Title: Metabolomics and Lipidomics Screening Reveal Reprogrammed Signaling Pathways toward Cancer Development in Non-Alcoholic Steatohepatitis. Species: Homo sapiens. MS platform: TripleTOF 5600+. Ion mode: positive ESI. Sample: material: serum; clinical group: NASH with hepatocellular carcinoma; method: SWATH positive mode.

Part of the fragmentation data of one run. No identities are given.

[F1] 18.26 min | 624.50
221.0847 19
227.2004 48
355.0698 58
356.0678 18
357.0674 15
533.3403 44
534.3495 21
556.4404 18
560.3091 30
599.4187 15
600.4379 31
607.2329 81
608.2321 27
609.2484 30
610.1823 100
610.3204 26
611.1818 69
611.3257 16
612.1789 44
613.1780 15
614.1820 18
615.4401 15
616.1751 40
616.4581 61
617.1849 17
617.4609 26
621.3583 81
622.3648 32

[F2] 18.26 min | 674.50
184.0723 21
227.2001 20
341.0289 8
355.0696 11
429.0822 30
430.0871 10
431.0830 8
560.3069 19
577.3770 8
591.2512 10
593.2382 8
607.2250 11
616.1827 14
651.2574 43
652.2725 22
653.2573 19
657.3728 12
660.4871 29
663.4572 10
664.4279 13
665.3901 100
665.5500 10
666.3862 42
667.4043 19
670.3350 9
671.4601 30
672.4667 11
672.5175 8

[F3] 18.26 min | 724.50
184.0723 69
227.1981 9
560.3073 17
561.3165 8
701.5486 42
702.3086 8
702.3931 7
702.5634 16
703.4125 8
703.5696 100
704.3877 7
704.5704 40
705.5812 13
706.4501 11
707.4324 9
708.4268 7
709.4147 88
710.4132 36
711.4226 27
712.4210 7
713.4497 8
715.3607 6
715.4850 26
716.3462 9
716.4641 8
719.3538 6
722.3558 7
722.4703 12

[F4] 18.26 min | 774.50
133.0836 8
177.1094 6
227.2043 5
277.2159 8
281.0543 7
560.3124 12
735.4722 10
737.4349 7
751.4738 6
752.3887 5
752.5120 100
753.4725 94
754.4424 21
754.5278 9
755.3149 8
755.4479 7
755.5170 9
756.4127 8
758.2205 10
758.5148 11
759.2070 11
759.5153 12
760.2243 11
761.2321 6
762.6122 6
768.5090 6
769.3010 8
769.4730 8

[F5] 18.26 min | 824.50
184.0732 2
336.6894 3
560.3127 8
727.5586 2
787.4347 3
800.5916 3
801.5674 2
802.5873 3
804.5031 2
808.5147 3
810.3940 4
811.3627 5
811.5062 9
812.4869 3
812.5413 3
813.4725 3
813.5349 5
815.7374 2
817.4716 100
818.4703 46
819.2624 4
819.4755 19
820.4776 2
820.5520 4
820.5965 6
821.1151 2
821.5182 4
822.4024 5

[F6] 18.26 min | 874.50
560.3121 15
561.3328 5
738.3918 7
850.4152 7
850.5765 6
850.9449 6
852.4464 5
852.5748 10
852.8044 6
853.5294 8
855.5511 6
856.4592 5
856.5743 8
858.5731 5
859.0732 5
859.5221 6
861.4915 100
861.6176 5
862.5057 47
863.5011 26
864.5065 6
864.5751 18
865.5277 8
866.5183 7
867.5757 8
869.0735 7
870.4732 5
870.5900 5

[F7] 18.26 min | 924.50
470.5760 9
472.5761 10
560.3095 36
561.3217 8
627.5154 22
634.4255 9
636.4176 8
692.3928 15
694.3647 13
696.3771 14
746.3512 9
750.3521 12
770.3218 15
810.2896 9
828.2625 9
905.3960 10
905.5191 100
906.2695 24
906.4253 9
906.5156 39
907.4368 11
907.5164 26
908.5326 16
909.5355 17
910.5662 12
920.5804 12
922.0182 21
922.9961 13

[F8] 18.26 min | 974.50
546.5085 57
560.3054 100
561.3136 35
616.1628 28
676.4220 48
692.3741 37
696.3537 53
710.3336 30
840.2366 33
844.2195 29
846.2559 42
900.2026 51
902.2106 30
904.1903 38
914.2037 43
918.1752 39
951.5249 48
952.5418 33
953.5604 31
954.4526 29
956.1482 44
960.5593 33
963.4482 40
964.2546 71
966.3411 35
971.5855 44
972.0786 33
972.6650 60

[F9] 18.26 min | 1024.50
112.8924 15
522.3423 33
560.3122 100
561.3189 41
562.3344 18
563.2139 19
607.2283 19
708.3373 22
988.1495 26
1001.5704 26
1001.6598 16
1004.0748 24
1004.5760 16
1005.8374 15
1006.0662 26
1008.0829 26
1009.9185 25
1010.4976 36
1014.1096 20
1014.6153 15
1014.8523 23
1016.1140 21
1017.3372 25
1017.4904 33
1017.7066 25
1019.4869 26
1021.9910 16
1022.5916 16

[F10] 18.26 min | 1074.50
112.8928 11
548.2982 17
560.3091 100
561.3065 27
660.4266 11
715.1784 11
902.2021 16
1050.5854 13
1050.9669 15
1052.5769 29
1053.7096 13
1054.3973 13
1054.5532 30
1055.0441 20
1058.0323 13
1060.6953 25
1061.6399 15
1061.8577 30
1062.6493 30
1064.6206 17
1064.8352 13
1065.5220 15
1066.4875 10
1067.6866 53
1068.7671 10
1068.8384 22
1069.1687 14
1070.3928 27

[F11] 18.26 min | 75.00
51.0211 2
52.0277 5
53.0023 14
53.0375 5
55.0556 2
56.0459 3
58.0315 5
59.0496 100
60.0467 5
60.0807 10
61.0293 17
65.0385 4
69.0454 30
72.0457 3
72.0799 12

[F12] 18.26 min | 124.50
58.0643 77
59.0485 26
59.0717 21
60.0490 6
65.0377 24
67.0536 5
69.0698 6
72.0792 14
73.0648 13
77.0362 11
78.0398 10
79.0518 11
80.0493 7
91.0529 14
93.0422 8
93.0556 8
106.0651 6
107.0725 7
108.0765 9
114.0928 13
115.0500 13
117.0626 12
118.0839 100
119.0859 11
120.0783 7
121.0266 25
121.0872 11
122.0947 10

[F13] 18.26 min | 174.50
57.0693 14
69.0723 18
73.0652 18
77.0385 12
81.0699 12
91.0546 19
102.0925 14
106.0677 12
107.0497 21
107.0848 17
117.0658 20
133.0677 17
135.0463 38
135.1079 29
149.0244 73
150.0295 12
150.1227 15
158.1543 100
159.0893 12
159.1561 18
161.1025 12
162.1321 14
163.0422 23
163.1219 21
164.1440 13
165.0751 21
170.0966 26
172.1147 12

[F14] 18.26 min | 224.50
57.0697 31
69.0697 16
73.0643 25
93.0691 19
95.0848 24
121.0241 17
129.0677 16
133.0977 14
149.0230 95
159.0647 37
165.0567 21
166.0585 20
173.0808 16
175.1481 17
177.0540 21
179.1073 33
193.1223 16
195.1223 15
204.1427 28
205.1586 100
206.1651 22
207.1640 19
209.1542 18
211.2007 21
214.0926 16
217.1105 31
220.1809 34
222.1114 28

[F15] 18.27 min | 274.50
57.0707 4
121.0266 3
149.0234 100
150.0265 11
158.1891 3
186.2215 4
191.0859 7
201.0437 4
205.0857 7
239.1517 2
253.2116 3
256.3001 10
270.3148 4

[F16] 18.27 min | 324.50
59.0596 10
91.0531 16
112.8931 19
114.8918 11
119.0837 13
147.0785 74
148.0813 9
199.1660 11
212.2355 11
221.1164 11
253.1438 11
279.1040 9
283.1762 15
297.2314 9
300.3565 19
301.1392 12
303.1216 13
304.3000 100
305.2080 12
305.3034 24
309.2020 23
310.2197 16
311.1788 10
313.2412 15
314.3392 18
316.2821 19
317.1124 22
322.2399 11

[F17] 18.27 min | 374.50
112.8948 24
129.0555 20
133.0837 18
147.0799 25
148.0859 19
149.0233 100
163.0739 62
167.0361 21
249.1800 14
266.9948 26
319.2877 21
335.2712 19
339.2551 14
341.0991 17
353.1665 18
353.2737 14
354.2402 30
355.0710 45
355.2918 15
356.0589 18
358.2876 19
361.2683 15
365.1441 26
365.2217 13
365.2829 13
366.3058 31
371.0934 32
371.3120 14

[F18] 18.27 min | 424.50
89.0601 40
112.8956 46
114.8947 31
133.0861 66
147.0824 43
177.1236 39
185.1242 34
277.2213 37
279.2336 86
295.1074 31
375.2714 41
383.2869 32
395.2973 41
401.3387 39
404.2578 41
407.2699 40
407.3418 40
409.2401 41
410.3079 82
411.3097 38
412.3472 31
413.2733 100
414.3030 58
415.1691 39
415.2936 57
417.2979 52
419.3228 37
421.2267 50

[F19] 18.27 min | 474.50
89.0595 20
104.1067 44
133.0872 34
147.0648 24
177.1139 21
184.0737 83
221.0856 20
227.2002 23
279.2321 23
341.0163 56
342.0175 21
369.1281 19
411.3264 19
429.0833 45
445.1214 87
446.1281 26
447.1217 19
447.3474 23
451.3630 94
452.3662 37
461.2878 73
462.2954 20
463.3307 19
465.3600 30
467.2822 25
467.3594 96
468.3874 100
469.3926 25

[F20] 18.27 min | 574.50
104.1053 10
133.0839 7
184.0706 7
227.1979 13
489.3170 24
490.3205 9
491.3204 5
495.3855 10
496.3885 5
501.2323 23
502.2353 6
512.4128 36
513.4196 12
539.3787 8
550.3377 9
551.3338 13
555.3943 9
556.4156 13
560.3068 100
561.3118 43
562.3091 20
563.1967 11
563.3131 12
564.4387 9
567.1591 19
569.1481 6
572.3730 31
572.4322 21

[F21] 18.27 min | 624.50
227.2021 43
355.0691 50
356.0685 18
357.0752 14
533.3470 61
534.3461 26
556.4430 33
557.4458 13
560.3155 25
583.4016 18
600.4302 26
603.3428 15
605.3860 18
607.2305 67
609.2532 27
610.1846 100
610.3246 23
611.1804 64
611.3350 27
612.1819 48
613.1840 19
615.4309 21
616.1768 36
616.4615 56
617.1800 14
617.4633 35
621.3646 81
622.3655 28

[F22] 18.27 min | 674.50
133.0846 7
184.0742 23
227.1999 19
341.0221 9
355.0654 8
429.0897 18
560.3116 12
577.3769 13
600.4558 8
616.1843 7
651.2603 46
652.2740 20
652.4247 12
653.2569 11
655.3416 9
657.3566 12
658.4550 8
660.4956 25
661.4944 8
662.4374 7
663.4106 12
663.4750 12
664.3865 11
665.3866 100
666.3906 37
667.3950 19
668.4109 15
671.4641 19

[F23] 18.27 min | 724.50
184.0731 73
227.1985 16
560.3126 17
561.3216 7
587.2390 7
682.4465 9
683.4771 7
701.5612 22
702.5663 11
703.5729 69
704.5177 10
704.5823 29
705.3447 11
708.1879 10
708.3958 8
709.4103 100
710.4164 44
711.4083 22
712.5109 6
713.4787 8
715.4860 15
716.4501 15
717.3947 10
718.5359 9
719.4481 12
719.5542 7
721.4966 7
722.4808 13

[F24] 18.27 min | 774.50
133.0831 6
175.0972 3
177.1094 5
184.0704 3
277.2145 4
560.3099 8
735.4816 8
736.4846 6
751.3707 3
752.5140 100
753.4416 30
753.5150 38
754.4370 18
754.5131 6
754.5704 3
755.4250 9
758.2211 5
759.2314 9
759.5056 5
760.2164 9
760.5809 3
761.2258 3
761.3811 4
762.4680 3
764.3961 5
768.4169 4
771.4879 4
772.4836 3

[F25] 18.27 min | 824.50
184.0735 3
560.3076 6
563.2997 2
741.5576 2
768.2947 3
800.5684 5
801.4001 3
801.5652 4
802.4641 2
803.2568 3
804.4612 3
808.4356 4
809.4852 3
810.5427 5
811.5168 14
812.3486 2
812.5095 3
814.3127 3
814.5190 2
815.4427 2
816.6443 5
817.4710 100
818.4752 47
819.4727 25
820.4778 7
820.5513 2
820.5829 3
821.5472 4

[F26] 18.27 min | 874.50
486.5504 6
544.3325 4
560.2974 7
560.3297 5
627.5559 6
674.4652 4
680.3903 4
735.3802 5
850.5889 4
852.6071 4
854.5966 5
855.5477 8
856.3209 8
857.5750 4
859.4928 5
860.2734 6
860.5469 4
861.4941 100
862.5013 42
862.5996 4
863.4941 24
864.5389 12
866.5551 4
867.4642 4
869.4725 5
870.5044 5
872.5277 4
872.5807 6

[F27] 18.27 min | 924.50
501.2456 9
560.3096 27
616.1651 9
627.5403 11
692.3682 8
696.3777 8
706.3565 9
766.3124 9
768.3237 9
788.2587 13
812.2868 8
842.2056 8
902.5475 8
905.5240 100
906.2919 10
906.5284 41
907.2667 8
907.5308 41
908.2719 12
908.5297 9
908.5735 8
910.2747 8
911.4810 10
913.5521 19
918.6750 9
921.5065 9
922.0227 13
922.4108 12

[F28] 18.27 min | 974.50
470.5674 39
560.3133 100
696.3655 49
708.3501 49
710.3359 48
712.3396 37
766.3039 35
902.2045 61
904.1945 48
906.1900 33
914.2092 31
916.1894 37
951.5473 43
952.1972 35
954.5311 32
955.4097 47
955.5538 51
956.4763 51
957.5804 31
958.1194 55
959.5099 37
959.6341 67
962.5374 40
964.2038 35
965.5344 67
966.2484 35
971.2485 51
972.6642 42

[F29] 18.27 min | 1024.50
560.3132 100
561.3121 23
610.3325 20
708.3651 29
858.2119 20
956.1563 29
960.1585 32
976.1266 32
990.0878 21
1001.4216 26
1001.6681 21
1002.4479 30
1002.5789 41
1003.6194 26
1004.1193 30
1004.9126 52
1006.0829 58
1008.0585 88
1008.6400 26
1009.4243 21
1010.0420 26
1012.0615 52
1014.5278 32
1016.6860 56
1017.3771 22
1017.6799 39
1020.6365 22
1022.8123 39

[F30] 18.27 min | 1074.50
519.3234 33
520.3087 25
560.3129 95
561.3240 82
608.2584 40
730.3605 29
933.9850 39
974.1260 34
988.1268 57
1051.5281 29
1054.2959 29
1054.8416 35
1056.3787 29
1056.6233 100
1056.9020 29
1057.5601 71
1057.7791 35
1058.7484 41
1059.5914 44
1060.2838 53
1061.2496 29
1061.4369 27
1062.1608 53
1065.9844 24
1066.5100 24
1068.5310 24
1068.7388 71
1071.3534 47

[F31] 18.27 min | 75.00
52.0301 3
53.0012 15
53.0373 3
55.0122 3
55.0520 2
56.0526 3
57.0494 3
58.0292 2
58.0639 5
59.0487 100
60.0476 6
60.0784 12
61.0284 7
69.0433 21
70.0377 3
70.0617 3
72.0428 4
72.0808 3
73.0827 2

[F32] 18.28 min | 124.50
55.0555 7
56.0502 5
58.0660 44
59.0494 44
59.0722 15
61.0289 5
65.0393 17
67.0553 9
70.0652 5
72.0826 11
73.0656 16
77.0381 13
79.0568 4
81.0700 7
86.0665 5
89.0642 5
91.0557 5
93.0584 11
106.0657 6
109.0103 6
114.0919 11
117.0639 6
118.0877 100
119.0873 12
120.0830 10
121.0305 20
122.0349 5
122.0989 18

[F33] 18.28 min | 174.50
59.0496 16
73.0645 29
102.0928 18
105.0355 12
105.0677 12
107.0828 13
112.8968 12
115.0559 13
117.0630 13
121.0319 19
130.0651 12
132.0820 14
133.0643 22
135.0457 62
135.1036 15
145.0685 14
149.0252 55
151.1130 15
156.0856 17
157.0870 15
158.0951 23
158.1565 100
159.1072 12
161.0981 13
163.0398 13
163.1217 19
165.0692 12
170.0956 14

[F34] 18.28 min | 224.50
57.0695 24
77.0369 17
93.0674 11
115.0544 11
117.0698 11
129.0676 16
133.1000 12
141.0018 14
145.0987 13
149.0222 100
159.0652 28
165.0556 17
169.0855 12
177.0547 17
177.1251 12
179.1059 33
193.1215 13
203.0648 11
204.1376 18
205.1598 67
207.1668 22
209.1546 13
211.1714 18
214.0848 17
217.1094 20
219.1739 23
220.1800 38
222.1125 22

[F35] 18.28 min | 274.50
57.0689 4
95.0842 2
112.8942 2
121.0282 6
149.0226 100
150.0250 10
158.1908 3
186.2212 4
191.0853 4
201.0439 3
205.0850 7
206.0861 2
221.1135 2
251.1989 3
253.2121 3
256.2043 2
256.2989 8
257.3003 3
270.2973 7

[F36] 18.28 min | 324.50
91.0558 16
111.1185 11
112.8962 29
119.0818 12
147.0799 68
163.0750 24
199.1675 11
221.1187 13
253.1432 9
255.2289 10
277.2115 10
295.2274 18
300.3494 10
304.2986 100
305.2991 18
307.2565 12
309.2079 26
311.2328 11
312.3383 10
313.2280 11
314.3389 17
316.2792 16
317.1130 19
318.1174 12
318.2852 9
319.1029 11
319.2090 13
320.2983 13

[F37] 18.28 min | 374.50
71.0859 15
105.0341 18
112.8953 20
114.8943 14
129.0569 14
133.0950 17
147.0796 29
149.0233 100
161.0898 17
163.0746 82
177.1266 14
179.1144 13
199.9206 14
219.1049 17
257.0742 21
267.0019 15
305.2476 16
341.0953 13
352.2307 19
354.3398 15
355.0637 25
355.3248 14
356.0737 16
358.3047 20
359.3163 14
361.2300 15
365.1434 23
369.1828 14

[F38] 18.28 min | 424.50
112.8964 53
133.0869 59
149.0252 45
177.1138 61
185.1206 44
279.2330 100
280.2337 42
281.0494 44
341.0150 50
357.2502 42
367.2858 52
375.2877 37
383.2351 48
403.2906 50
404.2501 39
405.2956 37
408.2835 40
409.1743 37
409.2373 48
410.3054 58
411.3006 64
413.2781 72
414.3039 79
415.2448 44
417.2547 44
421.2342 64
421.2884 45
422.2292 65

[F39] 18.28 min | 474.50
89.0586 18
104.1069 20
133.0878 36
147.0681 19
177.1145 22
184.0738 63
221.0830 20
227.2024 21
279.2342 20
341.0186 47
342.0206 27
363.3088 18
429.0868 45
429.3401 25
437.3287 17
445.1205 52
446.1242 28
447.1205 26
447.3454 20
451.3672 69
452.3459 23
459.1780 14
461.2875 62
462.2893 15
467.2821 20
467.3587 100
468.3783 89
469.3782 25

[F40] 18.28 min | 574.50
104.1054 7
133.0855 11
184.0741 12
227.2013 21
489.3207 53
490.3177 19
495.3908 31
496.3951 17
501.2389 21
512.4171 90
513.4197 29
539.3797 11
550.3437 10
550.6277 9
551.3463 8
555.3367 10
555.4058 14
556.4180 21
560.3112 100
561.3180 37
562.3135 17
563.2059 9
563.3267 7
564.4409 8
567.1577 18
569.1464 8
572.3765 43
572.4387 26

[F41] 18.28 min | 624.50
227.2005 41
355.0693 50
356.0725 22
533.3432 72
534.3470 22
556.4398 61
560.3107 24
583.4072 27
584.4053 15
600.4321 20
601.4190 26
605.3986 16
607.2329 72
608.2416 27
609.2292 15
610.1840 100
610.3298 24
611.1858 52
611.3245 15
612.1854 32
613.3294 17
615.4390 16
616.1787 31
616.4590 55
617.4619 25
620.3677 17
621.3587 90
622.3636 33

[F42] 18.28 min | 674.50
184.0748 17
227.1997 17
341.0232 8
429.0955 16
430.0904 10
533.3443 10
577.3741 19
600.4769 13
616.1839 15
650.4177 13
651.2568 57
651.4174 8
652.2642 10
652.4127 8
653.2653 14
654.2708 8
656.3652 11
657.3333 9
660.5004 11
661.5009 10
662.4567 10
663.4244 10
665.3945 100
666.3853 43
667.3965 19
668.4441 11
671.4689 20
672.4654 13

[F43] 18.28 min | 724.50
184.0727 81
227.2007 13
560.3115 17
682.4604 13
701.3789 16
701.5577 34
702.5677 20
703.3607 7
703.5704 100
704.5826 34
705.5787 12
706.3216 9
707.3707 8
707.4517 8
708.4817 24
709.4153 98
709.5112 11
710.4193 51
711.4250 16
712.4205 8
713.4191 7
715.4689 14
716.4122 9
717.5479 8
718.5618 7
719.3642 12
721.3929 12
722.4487 9

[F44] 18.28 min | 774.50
133.0839 5
177.1073 4
233.1885 3
277.2114 7
560.3043 4
616.1832 3
632.4341 3
735.4796 10
736.4948 4
752.5163 100
753.5212 61
754.4413 9
754.5089 19
755.4395 7
755.5206 3
758.2231 8
759.2055 8
760.2308 9
760.3928 3
760.5165 4
761.2324 8
761.4575 4
762.2319 3
762.5512 4
764.4153 5
767.3696 4
768.3139 3
772.3992 4

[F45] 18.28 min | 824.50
184.0739 3
560.3161 6
610.3330 3
800.4917 3
801.3925 4
802.5751 4
803.5588 3
804.5493 5
805.1516 5
805.4286 5
805.5589 4
806.5191 4
807.5816 5
808.5549 4
809.4531 5
810.5612 3
811.5291 13
812.5219 3
815.8541 3
816.5043 3
817.3650 3
817.4756 100
818.4767 58
819.4699 26
820.4818 10
820.5776 7
822.5509 6
824.4970 4

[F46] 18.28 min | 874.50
560.3146 14
627.5461 4
811.4955 4
830.4565 5
850.5891 11
851.5565 4
854.2929 6
854.5550 5
855.3680 8
855.5696 12
858.1954 5
858.4891 7
860.5230 7
860.9197 5
861.4989 100
862.5004 52
863.5060 18
864.5020 7
865.5218 6
866.5883 6
867.5156 6
867.5998 5
868.5824 4
869.5018 6
870.4049 4
870.5432 5
872.4067 5
872.4781 8

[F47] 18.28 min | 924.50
558.4969 12
560.3083 28
634.4000 14
636.4097 22
692.3890 16
694.3778 12
708.3478 21
710.3581 20
752.3295 20
768.3089 12
770.3032 11
824.2659 10
826.2952 10
852.2960 10
860.3465 14
886.2302 13
903.0204 11
903.6401 11
904.6210 11
905.5383 100
906.2672 26
906.5229 49
907.5209 26
908.2390 22
914.3056 12
919.5398 12
920.4920 16
922.0339 24

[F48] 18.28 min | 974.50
518.2941 49
544.4886 37
560.3073 100
560.4853 30
561.3125 53
616.1906 35
694.3933 33
698.3697 42
708.3472 34
754.3430 55
768.3316 31
842.2473 37
844.2239 32
902.1846 36
904.1890 36
916.1992 36
950.5516 64
951.5502 35
956.6100 30
958.1705 45
958.4765 69
959.4824 49
960.4932 39
961.5895 35
962.1428 52
971.9849 30
972.0869 57
972.6411 67

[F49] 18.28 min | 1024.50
560.3061 100
561.3070 35
567.1735 21
706.3040 20
960.1826 48
962.1176 23
988.0981 47
1001.3374 39
1001.5292 54
1002.0903 31
1002.2448 23
1002.3854 27
1003.3762 39
1003.5627 35
1004.6062 49
1006.1138 24
1006.5219 45
1007.5049 47
1007.7968 53
1007.9487 31
1008.0783 31
1010.0526 23
1012.0463 30
1013.5070 31
1014.9593 28
1016.6409 20
1017.6775 24
1018.5802 20

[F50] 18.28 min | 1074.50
519.3103 34
548.3112 50
560.3215 100
694.3859 28
906.2272 45
990.1326 41
992.1172 51
1054.7637 28
1055.3691 28
1056.3176 32
1056.5072 28
1056.9419 32
1057.1913 56
1058.5371 28
1058.8955 35
1060.3757 28
1061.5695 42
1061.9122 28
1063.6064 28
1063.9105 28
1064.5743 49
1066.7406 84
1068.5114 56
1068.7064 71
1069.8794 35
1070.6556 28
1071.5641 28
1072.6768 28

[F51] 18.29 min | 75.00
51.0225 3
53.0032 9
53.0394 2
54.0010 4
54.0382 2
55.0547 4
57.0711 3
58.0651 3
59.0504 100
60.0827 3
61.0293 9
65.0390 5
69.0452 20
70.0670 11
72.0808 4
73.0666 5
